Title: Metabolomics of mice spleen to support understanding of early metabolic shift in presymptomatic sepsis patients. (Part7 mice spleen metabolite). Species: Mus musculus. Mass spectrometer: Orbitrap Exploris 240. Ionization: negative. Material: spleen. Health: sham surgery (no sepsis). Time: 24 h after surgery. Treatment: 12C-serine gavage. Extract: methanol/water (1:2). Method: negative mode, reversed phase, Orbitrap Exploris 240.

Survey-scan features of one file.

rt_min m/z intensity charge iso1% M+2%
6.02 299.034 7.5e4 - - -
6.02 335.011 6.6e4 - - -
6.02 414.186 6.0e4 - - -
6.02 413.026 5.5e4 - - -
6.02 490.969 4.1e4 - - -
6.02 340.037 4.1e4 - - -
6.02 183.114 3.9e4 - - -
6.03 332.125 1.8e5 - - -
6.03 875.428 6.7e4 - - -
6.03 343.198 3.7e4 - - -
6.04 308.125 1.4e5 - - -
6.04 648.354 1.1e5 - - -
6.04 428.288 4.9e4 - - -
6.04 240.136 4.3e4 - - -
6.05 347.089 2.5e5 - - -
6.05 199.109 2.1e5 - - -
6.05 357.961 1.9e5 - - -
6.05 594.760 1.4e5 - - -
6.05 323.982 1.3e5 - - -
6.05 359.958 1.1e5 - - -
6.05 322.993 9.7e4 - - -
6.05 464.265 9.0e4 - - -
6.05 287.016 8.0e4 - - -
6.05 367.990 5.3e4 - - -
6.05 542.281 4.9e4 - - -
6.06 339.992 2.7e5 - - -
6.06 365.097 1.9e5 - - -
6.06 351.029 1.6e5 - - -
6.06 375.968 1.3e5 - - -
6.06 377.965 9.8e4 - - -
6.06 319.090 9.8e4 - - -
6.06 341.989 8.0e4 - - -
6.06 419.016 6.1e4 - - -
6.06 948.023 5.6e4 - - -
6.06 353.029 5.2e4 - - -
6.06 348.160 4.8e4 - - -
6.06 680.879 4.3e4 - - -
6.07 692.362 1.2e5 2 86 -
6.07 344.183 3.7e4 - - -
6.08 423.037 1.4e5 - - -
6.08 413.008 1.1e5 - - -
6.08 316.188 5.4e4 - - -
6.09 376.188 1.2e5 - - -
6.09 582.290 8.1e4 - - -
6.09 741.359 6.7e4 - - -
6.09 272.162 6.1e4 - - -
6.11 465.097 1.8e5 1 20 28
6.11 455.069 1.7e5 - - -
6.11 457.065 1.0e5 - - -
6.11 475.126 9.9e4 - - -
6.11 366.180 7.1e4 - - -
6.11 393.199 6.9e4 - - -
6.12 357.251 1.3e5 - - -
6.12 433.210 4.0e4 - - -
6.13 396.022 2.9e5 - - -
6.13 385.993 1.4e5 - - -
6.13 366.015 1.3e5 - - -
6.13 315.117 1.1e5 - - -
6.13 288.157 9.6e4 - - -
6.13 308.125 8.4e4 - - -
6.13 355.987 7.9e4 - - -
6.13 320.162 6.1e4 - - -
6.13 394.198 5.3e4 - - -
6.13 112.988 4.9e4 - - -
6.14 274.120 1.6e5 - - -
6.14 375.121 1.0e5 - - -
6.14 358.198 7.5e4 - - -
6.14 237.101 5.2e4 - - -
6.14 156.103 4.6e4 - - -
6.15 360.029 2.5e5 - - -
6.15 394.998 2.4e5 1 19 33
6.15 350.172 2.3e5 - - -
6.15 328.092 2.1e5 - - -
6.15 386.149 2.0e5 - - -
6.15 374.097 1.5e5 - - -
6.15 337.976 1.2e5 - - -
6.15 300.193 1.2e5 - - -
6.15 338.984 1.0e5 - - -
6.15 245.114 9.9e4 - - -
6.15 629.316 9.1e4 - - -
6.15 384.969 8.6e4 - - -
6.15 396.178 8.4e4 - - -
6.15 417.000 8.2e4 - - -
6.15 350.000 8.2e4 - - -
6.15 171.012 7.5e4 - - -
6.15 385.976 6.6e4 - - -
6.15 286.177 6.0e4 - - -
6.15 494.944 5.6e4 - - -
6.15 505.959 5.5e4 - - -
6.15 431.288 5.2e4 - - -
6.15 386.966 5.0e4 - - -
6.15 471.208 3.9e4 - - -
6.16 293.151 2.6e5 - - -
6.16 712.437 1.7e5 - - -
6.16 354.021 1.2e5 - - -
6.16 394.010 1.2e5 - - -
6.16 329.081 9.8e4 - - -
6.16 355.028 9.7e4 - - -
6.16 271.070 9.5e4 - - -
6.16 343.149 9.1e4 - - -
6.16 319.052 8.8e4 - - -
6.16 385.257 6.6e4 - - -
6.16 356.017 6.4e4 - - -
6.16 297.143 5.9e4 - - -
6.16 485.224 5.9e4 - - -
6.16 357.025 5.0e4 - - -
6.16 328.073 4.3e4 - - -
6.16 407.207 4.0e4 - - -
6.17 346.210 1.4e5 - - -
6.17 300.204 8.3e4 - - -
6.17 573.754 6.8e4 - - -
6.17 402.150 5.3e4 - - -
6.18 142.051 1.5e5 - - -
6.18 315.927 1.5e5 - - -
6.18 334.977 1.3e5 - - -
6.18 148.044 1.2e5 - - -
6.18 515.059 9.1e4 - - -
6.18 713.375 8.7e4 - - -
6.18 317.924 8.4e4 - - -
6.18 378.036 5.1e4 - - -
6.18 145.051 4.6e4 - - -
6.19 359.974 2.7e5 - - -
6.19 389.984 2.5e5 - - -
6.19 335.034 1.8e5 - - -
6.19 361.971 1.7e5 - - -
6.19 391.981 1.5e5 - - -
6.19 456.181 1.3e5 - - -
6.19 333.107 1.3e5 - - -
6.19 303.096 1.1e5 - - -
6.19 325.005 1.0e5 - - -
6.19 360.981 9.4e4 - - -
6.19 338.149 8.3e4 - - -
6.19 334.026 7.5e4 - - -
6.19 400.013 6.8e4 - - -
6.19 337.034 6.7e4 - - -
6.19 432.153 6.6e4 - - -
6.19 480.964 5.5e4 - - -
6.19 362.978 4.6e4 - - -
6.19 351.078 4.3e4 - - -
6.19 117.056 4.2e4 - - -
6.19 382.980 4.2e4 - - -
6.19 368.007 3.9e4 - - -
6.19 243.033 3.9e4 - - -
6.21 399.189 1.4e5 - - -
6.21 416.165 9.1e4 - - -
6.21 259.130 8.6e4 - - -
6.22 272.162 2.4e5 - - -
6.22 316.152 9.0e4 - - -
6.22 392.183 8.3e4 - - -
6.22 129.056 7.0e4 - - -
6.22 601.766 3.7e4 - - -
6.23 656.299 2.5e5 2 68 -
6.23 501.218 1.1e5 - - -
6.23 205.840 1.1e5 - - -
6.23 423.202 5.8e4 - - -
6.23 133.907 5.2e4 - - -
6.24 219.845 1.4e5 - - -
6.24 790.390 1.1e5 1 41 -
6.24 331.141 8.6e4 - - -
6.24 498.341 4.3e4 - - -
6.25 261.128 1.7e5 - - -
6.25 444.197 1.1e5 - - -
6.25 366.180 6.5e4 - - -
6.25 322.141 5.0e4 - - -
6.25 396.021 4.6e4 - - -
6.25 389.183 4.0e4 - - -
6.26 341.183 4.6e4 - - -
6.27 538.300 1.3e5 - - -
6.27 805.925 1.3e5 2 94 -
6.27 458.299 6.9e4 - - -
6.27 525.268 4.3e4 - - -
6.28 301.081 9.4e4 - - -
6.28 378.015 7.7e4 - - -
6.28 164.072 7.3e4 - - -
6.28 379.024 6.7e4 - - -
6.28 605.294 3.9e4 - - -
6.29 273.146 1.2e5 - - -
6.29 311.943 1.1e5 - - -
6.29 301.914 5.3e4 - - -
6.29 414.186 5.1e4 - - -
6.29 358.199 4.1e4 - - -
6.32 372.083 2.7e5 - - -
6.32 397.068 1.9e5 - - -
6.32 475.011 1.9e5 - - -
6.32 370.084 1.8e5 - - -
6.32 230.153 1.5e5 - - -
6.32 387.056 1.5e5 - - -
6.32 318.044 1.4e5 - - -
6.32 300.193 1.2e5 - - -
6.32 571.214 1.1e5 - - -
6.32 265.133 1.1e5 - - -
6.32 626.224 9.6e4 - - -
6.32 358.084 9.4e4 - - -
6.32 321.049 9.4e4 - - -
6.32 333.076 8.9e4 - - -
6.32 378.035 8.7e4 - - -
6.32 542.999 8.4e4 - - -
6.32 346.198 8.4e4 - - -
6.32 465.055 8.1e4 - - -
6.32 314.134 7.5e4 - - -
